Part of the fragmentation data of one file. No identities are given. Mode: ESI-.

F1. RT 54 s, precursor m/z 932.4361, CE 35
(611.1404 1%)
(611.2431 2%)
(641.2268 100%)
(642.1593 23%)
(888.2961 3%)

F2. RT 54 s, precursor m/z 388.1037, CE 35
(290.0426 100%)
(290.9387 3%)
(290.9537 3%)

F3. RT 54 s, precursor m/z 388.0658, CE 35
(290.0782 100%)
(290.9361 3%)
(291.0075 3%)

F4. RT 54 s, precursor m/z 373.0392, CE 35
(154.9956 1%)
(255.0119 2%)
(257.0275 2%)
(273.0224 2%)
(283.0068 2%)
(311.0383 1%)
(313.0173 100%)
(314.0207 8%)
(327.0329 2%)

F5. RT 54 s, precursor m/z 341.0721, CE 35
(241.9990 4%)
(243.0848 100%)
(244.0893 6%)
(323.8602 3%)

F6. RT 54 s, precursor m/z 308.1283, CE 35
(87.0169 1%)
(89.0327 4%)
(98.0703 5%)
(100.0498 10%)
(101.0338 39%)
(102.0374 1%)
(110.0351 2%)
(119.0461 27%)
(120.0496 1%)
(126.0680 2%)
(142.0644 7%)
(160.0766 1%)
(170.0618 100%)
(171.0656 6%)
(202.0912 2%)
(220.1035 11%)
(221.1070 1%)
(230.0889 1%)
(249.0854 2%)
(290.1155 64%)
(291.1007 1%)
(291.1191 7%)

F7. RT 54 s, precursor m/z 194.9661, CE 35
(96.9797 7%)
(150.0712 1%)
(176.9534 100%)

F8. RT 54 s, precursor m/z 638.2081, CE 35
(336.8877 2%)
(540.0009 5%)
(602.2297 100%)
(603.2328 18%)
(620.6517 1%)

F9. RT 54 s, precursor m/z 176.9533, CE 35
(78.9668 11%)
(134.0742 1%)
(158.9406 100%)

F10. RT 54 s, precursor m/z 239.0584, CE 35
(124.0200 100%)
(125.0232 1%)

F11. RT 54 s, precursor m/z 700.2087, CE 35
(341.1085 2%)
(399.1504 1%)
(503.1614 2%)
(545.1718 3%)
(601.7222 14%)
(602.2295 100%)
(602.7289 4%)
(602.8380 1%)
(603.2327 16%)
(665.2139 9%)
(682.1939 2%)

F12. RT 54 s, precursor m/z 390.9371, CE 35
(176.9521 2%)
(194.9643 32%)
(290.1149 8%)
(291.1184 2%)
(292.1200 21%)
(292.9504 100%)
(293.1224 3%)
(294.0636 1%)
(331.0642 2%)
(372.1568 1%)
(373.1881 1%)

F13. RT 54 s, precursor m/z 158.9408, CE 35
(74.0315 2%)
(78.9664 100%)
(85.0373 2%)
(87.0165 1%)
(97.0384 2%)
(97.0748 3%)
(114.0666 2%)
(115.0507 7%)
(115.0870 2%)
(116.0825 4%)
(129.0315 5%)
(141.0326 6%)
(142.0277 1%)

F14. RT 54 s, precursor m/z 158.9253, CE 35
(74.0241 2%)
(78.9587 100%)
(97.0288 1%)
(97.0653 4%)
(114.0554 3%)
(115.0396 5%)
(115.0758 2%)
(116.0711 4%)
(129.0188 4%)
(141.0190 6%)

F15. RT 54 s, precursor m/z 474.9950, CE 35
(193.0351 1%)
(235.0390 1%)
(241.9762 6%)
(312.9945 2%)
(339.0927 3%)
(343.9245 1%)
(355.0352 20%)
(355.0878 19%)
(356.0380 3%)
(356.0919 2%)
(361.9350 100%)
(362.9382 6%)
(376.1191 2%)
(377.0170 48%)
(378.0197 6%)
(438.8005 3%)
(456.7429 2%)
(456.8119 7%)
(456.9452 1%)
(456.9825 2%)
(457.0087 1%)
(457.8660 9%)

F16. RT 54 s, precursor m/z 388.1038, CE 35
(290.0562 100%)
(290.9925 1%)

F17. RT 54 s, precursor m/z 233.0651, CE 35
(71.0215 2%)
(86.0339 11%)
(89.0337 1%)
(96.9798 5%)
(98.0351 4%)
(99.0192 95%)
(99.0304 21%)
(100.0227 3%)
(101.0350 5%)
(109.0521 3%)
(110.0362 4%)
(111.0316 12%)
(116.0473 33%)
(117.0507 1%)
(119.0473 4%)
(125.0485 2%)
(127.0644 3%)
(128.0485 6%)
(129.0326 45%)
(129.0438 12%)
(141.0450 9%)
(143.0244 34%)
(146.0608 29%)
(153.0462 5%)
(159.0572 4%)
(171.0584 13%)
(173.0378 3%)
(189.0706 23%)
(190.0548 100%)
(191.0585 5%)
(191.0864 2%)
(197.0877 3%)
(203.0876 2%)
(214.9135 33%)
(215.0523 7%)
(215.0887 4%)

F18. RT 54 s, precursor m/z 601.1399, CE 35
(175.0241 3%)
(202.0717 2%)
(241.9760 7%)
(259.0222 4%)
(290.0876 5%)
(308.0980 1%)
(323.0980 2%)
(341.1085 5%)
(355.0349 2%)
(361.9343 1%)
(383.1193 4%)
(396.1145 9%)
(397.1176 15%)
(398.1193 4%)
(399.1505 17%)
(421.0755 2%)
(422.7437 1%)
(425.0802 3%)
(438.1611 6%)
(439.0852 21%)
(440.0891 1%)
(481.1391 3%)
(485.7379 4%)
(488.9884 3%)
(502.9464 1%)
(503.1612 56%)
(503.7484 100%)
(504.1643 8%)
(512.1814 2%)
(565.6959 4%)
(582.1849 7%)
(583.0063 1%)
(583.1284 8%)
(583.1870 1%)
(583.7070 39%)
(583.8432 2%)

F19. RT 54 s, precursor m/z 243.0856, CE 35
(140.0486 3%)
(153.0448 100%)
(154.0486 6%)
(183.0585 20%)
(184.0623 1%)

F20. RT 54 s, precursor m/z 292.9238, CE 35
(96.9693 4%)
(101.0047 2%)
(111.0084 2%)
(119.0347 6%)
(129.0189 3%)
(135.0294 2%)
(145.0310 5%)
(154.9980 2%)
(159.0465 2%)
(160.0296 2%)
(161.0259 10%)
(172.0723 2%)
(173.0088 20%)
(173.0563 7%)
(174.0404 66%)
(175.0415 3%)
(176.9355 8%)
(178.0175 2%)
(178.0594 2%)
(191.0365 2%)
(194.9461 100%)
(195.0506 4%)
(203.0363 3%)
(205.0534 5%)
(229.0520 4%)
(231.0314 4%)
(233.0472 2%)
(248.0657 1%)
(254.0893 2%)
(257.0776 7%)
(273.9791 1%)
(274.0933 3%)
(274.8485 3%)
(274.9571 7%)
(275.0762 3%)
(275.9891 2%)

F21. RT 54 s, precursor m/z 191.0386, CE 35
(172.9545 100%)
(173.9115 1%)

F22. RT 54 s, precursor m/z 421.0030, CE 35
(173.0086 2%)
(173.9863 4%)
(191.0192 100%)
(192.0225 5%)
(193.0346 1%)
(212.9713 2%)
(216.9087 2%)
(228.9959 1%)
(230.9820 1%)
(243.0616 2%)
(245.0425 1%)
(254.0778 3%)
(254.9819 2%)
(272.9925 7%)
(298.9716 3%)
(300.0389 9%)
(301.0210 2%)
(301.0421 2%)
(302.1355 1%)
(309.0215 6%)
(316.9290 1%)
(316.9823 23%)
(317.9856 2%)
(324.0789 2%)
(324.1168 2%)
(349.0382 1%)
(358.9939 3%)
(361.0439 10%)
(377.8579 2%)
(378.1037 2%)
(384.9580 2%)
(385.8705 1%)
(402.1346 2%)
(402.8139 9%)
(402.9825 29%)
(403.9862 2%)

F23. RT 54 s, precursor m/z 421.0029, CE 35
(173.0089 2%)
(191.0193 100%)
(192.0227 5%)
(193.0350 1%)
(216.9284 1%)
(243.0619 4%)
(254.0778 1%)
(260.8517 1%)
(272.9928 2%)
(300.0389 4%)
(301.0204 2%)
(309.0216 3%)
(316.9295 1%)
(316.9656 16%)
(316.9835 5%)
(317.0358 2%)
(317.9682 1%)
(324.1165 1%)
(330.9801 2%)
(358.9746 3%)
(361.0442 4%)
(377.8587 2%)
(378.1035 1%)
(382.8488 1%)
(384.8465 3%)
(384.8849 1%)
(384.9601 1%)
(385.8709 3%)
(385.9064 1%)
(402.7869 3%)
(402.8148 9%)
(402.9640 2%)
(402.9888 5%)
(403.8714 2%)

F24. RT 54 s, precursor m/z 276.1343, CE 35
(258.1204 100%)
(259.1244 6%)

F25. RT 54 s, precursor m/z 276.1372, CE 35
(78.9678 8%)
(96.9800 100%)
(231.8864 1%)
(232.8944 2%)
(257.0470 1%)
(257.1036 3%)
(258.1240 28%)
(258.8759 1%)
(259.1276 3%)

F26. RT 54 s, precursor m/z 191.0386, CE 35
(111.1038 1%)
(111.1486 1%)
(173.0246 100%)

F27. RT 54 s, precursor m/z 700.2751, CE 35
(602.1882 100%)
(603.1271 20%)

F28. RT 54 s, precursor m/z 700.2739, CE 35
(399.1895 1%)
(601.7771 3%)
(602.2863 100%)
(602.7841 3%)
(603.2900 19%)
(682.2591 2%)

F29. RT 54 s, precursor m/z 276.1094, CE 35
(232.0465 1%)
(241.0464 2%)
(257.0778 2%)
(258.0981 100%)
(259.0572 3%)
(259.1015 10%)

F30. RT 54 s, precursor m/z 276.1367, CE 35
(258.0503 100%)
(258.9688 1%)
(258.9808 1%)
(259.0164 2%)
